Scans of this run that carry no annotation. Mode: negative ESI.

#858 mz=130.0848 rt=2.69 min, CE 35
MZ                  Relative intensity
=======================================
130.085             999
88.038              9
87.043              7

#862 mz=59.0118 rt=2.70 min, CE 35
MZ                  Relative intensity
=======================================
59.012              999
57.974              11

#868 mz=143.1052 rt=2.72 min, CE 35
MZ                  Relative intensity
=======================================
143.105             999
79.955              76
99.923              46
82.028              42
100.020             34
100.924             29
126.017             11
100.001             11
59.012              10
99.079              9

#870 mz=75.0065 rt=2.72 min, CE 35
MZ                  Relative intensity
=======================================
75.007              999
63.478              153
51.388              132

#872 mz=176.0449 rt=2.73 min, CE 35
MZ                  Relative intensity
=======================================
88.038              999
60.034              341
132.055             315
176.045             267
114.017             164
115.001             148
61.019              146
114.044             85
158.035             64
71.012              57

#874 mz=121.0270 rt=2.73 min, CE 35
MZ                  Relative intensity
=======================================
93.032              999
121.027             559
94.036              54

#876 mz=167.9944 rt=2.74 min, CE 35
MZ                  Relative intensity
=======================================
68.994              999

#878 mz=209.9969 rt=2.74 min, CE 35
MZ                  Relative intensity
=======================================
166.052             999
68.994              834
166.991             283
104.993             220
63.974              113

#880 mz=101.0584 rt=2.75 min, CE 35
MZ                  Relative intensity
=======================================
101.058             999
56.994              165
60.991              58

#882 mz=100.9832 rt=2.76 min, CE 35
MZ                  Relative intensity
=======================================
56.994              999
60.991              398

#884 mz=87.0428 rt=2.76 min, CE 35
MZ                  Relative intensity
=======================================
87.043              999
69.052              9
51.059              7

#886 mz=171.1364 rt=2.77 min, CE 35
MZ                  Relative intensity
=======================================
171.137             999
78.957              104
127.074             51
128.033             26
96.967              7

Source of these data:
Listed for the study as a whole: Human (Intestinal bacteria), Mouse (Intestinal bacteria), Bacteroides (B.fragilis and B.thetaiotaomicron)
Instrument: Thermo Q-Exactive HF
Sample: time: 24 h; material: microbial cells; treatment: 13C-labelled inulin tracer; method: HILIC-HRMS
Title: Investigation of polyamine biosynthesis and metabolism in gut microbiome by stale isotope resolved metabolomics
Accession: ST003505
